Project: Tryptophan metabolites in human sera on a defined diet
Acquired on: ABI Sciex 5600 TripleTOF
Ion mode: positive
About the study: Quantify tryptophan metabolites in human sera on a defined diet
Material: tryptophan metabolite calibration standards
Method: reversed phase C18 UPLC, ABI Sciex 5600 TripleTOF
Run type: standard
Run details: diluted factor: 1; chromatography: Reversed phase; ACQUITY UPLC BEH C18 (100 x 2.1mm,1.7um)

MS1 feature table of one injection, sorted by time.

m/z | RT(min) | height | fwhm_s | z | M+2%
100.120 | 9.62 | 8.5e1 | 53 | - | -
171.167 | 9.62 | 7.8e1 | 18 | - | -
139.976 | 9.62 | 7.7e1 | 14 | - | -
280.130 | 9.62 | 7.6e1 | 23 | - | -
145.063 | 9.62 | 7.1e1 | 30 | - | -
309.243 | 9.62 | 7.0e1 | 32 | - | -
124.051 | 9.62 | 6.6e1 | 25 | - | -
77.947 | 9.62 | 6.2e1 | 16 | - | -
88.119 | 9.66 | 5.4e1 | 34 | - | -
174.097 | 9.70 | 9.4e1 | 23 | - | -
169.140 | 9.74 | 6.0e1 | 23 | - | -
127.125 | 9.74 | 5.7e1 | 37 | - | -
132.115 | 9.74 | 5.4e1 | 37 | - | -
268.134 | 9.78 | 2.1e2 | 25 | - | -
136.125 | 9.78 | 1.8e2 | 39 | - | -
237.138 | 9.78 | 1.8e2 | 14 | - | -
153.107 | 9.78 | 1.8e2 | 62 | - | -
160.977 | 9.78 | 1.7e2 | 14 | - | -
235.159 | 9.78 | 1.6e2 | 32 | - | -
132.078 | 9.78 | 1.4e2 | 69 | - | -
111.054 | 9.78 | 1.3e2 | 14 | - | -
167.125 | 9.78 | 1.2e2 | 14 | - | -
169.111 | 9.78 | 1.2e2 | 18 | - | -
83.055 | 9.78 | 1.1e2 | 16 | - | -
160.112 | 9.78 | 1.1e2 | 14 | - | -
263.157 | 9.78 | 1.1e2 | 18 | - | -
170.112 | 9.78 | 1.0e2 | 18 | - | -
141.997 | 9.78 | 7.8e1 | 37 | - | -
120.092 | 9.78 | 5.7e1 | 14 | - | -
91.021 | 9.78 | 4.4e1 | 14 | - | -
85.947 | 9.81 | 1.7e2 | 41 | - | -
293.171 | 9.81 | 1.0e2 | 39 | - | -
165.108 | 9.81 | 8.7e1 | 53 | - | -
141.107 | 9.81 | 8.0e1 | 18 | - | -
127.088 | 9.81 | 6.5e1 | 21 | - | -
96.052 | 9.81 | 6.1e1 | 69 | - | -
199.193 | 9.81 | 5.3e1 | 14 | - | -
79.060 | 9.81 | 5.0e1 | 32 | - | -
155.987 | 9.81 | 4.9e1 | 18 | - | -
108.055 | 9.81 | 4.4e1 | 18 | - | -
175.995 | 9.85 | 2.4e2 | 48 | - | -
239.189 | 9.85 | 2.1e2 | 28 | - | -
158.170 | 9.85 | 1.6e2 | 37 | - | -
213.947 | 9.85 | 1.6e2 | 21 | - | -
202.129 | 9.85 | 1.5e2 | 12 | - | -
215.919 | 9.85 | 1.4e2 | 23 | - | -
209.961 | 9.85 | 1.3e2 | 16 | - | -
130.099 | 9.85 | 1.3e2 | 62 | - | -
108.971 | 9.85 | 1.3e2 | 44 | - | -
152.086 | 9.85 | 1.3e2 | 32 | - | -
113.117 | 9.85 | 1.2e2 | 16 | - | -
355.155 | 9.85 | 1.2e2 | 32 | - | -
204.990 | 9.85 | 1.2e2 | 9 | - | -
224.096 | 9.85 | 1.2e2 | 14 | - | -
209.103 | 9.85 | 1.1e2 | 14 | - | -
135.094 | 9.85 | 1.1e2 | 32 | - | -
166.104 | 9.85 | 1.1e2 | 14 | - | -
351.350 | 9.85 | 1.0e2 | 14 | - | -
151.937 | 9.85 | 1.0e2 | 23 | - | -
88.084 | 9.85 | 1.0e2 | 18 | - | -
115.101 | 9.85 | 1.0e2 | 23 | - | -
176.993 | 9.85 | 9.9e1 | 14 | - | -
200.098 | 9.85 | 9.9e1 | 32 | - | -
223.934 | 9.85 | 9.1e1 | 23 | - | -
131.944 | 9.85 | 8.6e1 | 9 | - | -
206.049 | 9.85 | 8.0e1 | 25 | - | -
143.949 | 9.85 | 7.8e1 | 14 | - | -
157.139 | 9.85 | 7.0e1 | 16 | - | -
111.127 | 9.85 | 6.7e1 | 51 | - | -
201.100 | 9.89 | 1.0e2 | 11 | - | -
98.069 | 9.89 | 1.0e2 | 23 | - | -
183.123 | 9.93 | 2.0e2 | 16 | - | -
303.924 | 9.93 | 1.8e2 | 23 | - | -
171.099 | 9.93 | 1.7e2 | 14 | - | -
141.082 | 9.93 | 1.1e2 | 16 | - | -
221.109 | 9.93 | 1.1e2 | 18 | - | -
154.983 | 9.93 | 9.0e1 | 55 | - | -
105.079 | 9.93 | 8.7e1 | 14 | - | -
138.070 | 9.93 | 5.7e1 | 64 | - | -
55.045 | 9.97 | 4.4e1 | 23 | - | -
53.942 | 9.97 | 4.3e1 | 18 | - | -
383.342 | 10.01 | 1.8e2 | 28 | - | -
132.975 | 10.01 | 1.7e2 | 9 | - | -
251.156 | 10.01 | 1.6e2 | 18 | - | -
197.105 | 10.01 | 1.5e2 | 32 | - | -
223.119 | 10.01 | 1.4e2 | 41 | - | -
253.211 | 10.01 | 1.1e2 | 37 | - | -
185.006 | 10.01 | 1.1e2 | 34 | - | -
109.075 | 10.01 | 9.1e1 | 62 | - | -
139.090 | 10.01 | 5.3e1 | 9 | - | -
140.001 | 10.08 | 2.3e2 | 23 | - | -
169.103 | 10.08 | 2.2e2 | 14 | - | -
194.141 | 10.08 | 2.2e2 | 18 | - | -
237.177 | 10.08 | 2.2e2 | 18 | - | -
129.081 | 10.08 | 2.1e2 | 18 | - | -
199.156 | 10.08 | 2.0e2 | 14 | - | -
227.158 | 10.08 | 1.7e2 | 23 | - | -
265.138 | 10.08 | 1.3e2 | 28 | - | -
295.186 | 10.08 | 1.3e2 | 37 | - | -
291.195 | 10.08 | 1.2e2 | 23 | - | -
